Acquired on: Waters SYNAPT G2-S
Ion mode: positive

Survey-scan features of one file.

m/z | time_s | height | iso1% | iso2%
328.874 | 26 | 2.8e2 | - | -
124.037 | 34 | 2.7e3 | - | -
144.992 | 34 | 2.6e3 | - | -
116.071 | 46 | 2.8e3 | - | -
101.061 | 46 | 2.8e3 | - | -
169.061 | 46 | 2.5e3 | - | -
123.056 | 46 | 2.2e3 | - | -
203.053 | 46 | 2.1e3 | - | -
157.061 | 46 | 1.9e3 | - | -
129.066 | 46 | 1.7e3 | - | -
205.069 | 46 | 1.7e3 | - | -
111.056 | 46 | 1.4e3 | - | -
156.103 | 46 | 1.2e3 | - | -
129.103 | 46 | 9.8e2 | - | -
156.065 | 51 | 3.1e3 | - | -
220.064 | 51 | 2.8e3 | - | -
357.050 | 51 | 2.6e3 | - | -
255.096 | 51 | 2.0e3 | - | -
150.092 | 51 | 1.9e3 | - | -
118.062 | 51 | 1.7e3 | - | -
127.051 | 51 | 1.2e3 | - | -
228.085 | 51 | 1.2e3 | - | -
404.997 | 54 | 2.8e3 | - | -
444.989 | 54 | 2.6e3 | - | -
132.988 | 54 | 2.6e3 | - | -
231.098 | 54 | 1.3e3 | - | -
126.030 | 54 | 1.2e3 | - | -
299.933 | 54 | 1.1e3 | - | -
261.989 | 54 | 1.1e3 | - | -
213.075 | 54 | 7.2e2 | - | -
138.068 | 54 | 6.3e2 | - | -
124.051 | 59 | 2.4e3 | - | -
230.982 | 59 | 2.0e3 | - | -
354.129 | 59 | 1.8e3 | - | -
230.139 | 59 | 1.4e3 | - | -
383.052 | 59 | 8.7e2 | - | -
173.961 | 59 | 8.6e2 | - | -
145.967 | 59 | 7.4e2 | - | -
325.054 | 63 | 2.9e3 | - | -
122.097 | 63 | 2.7e3 | - | -
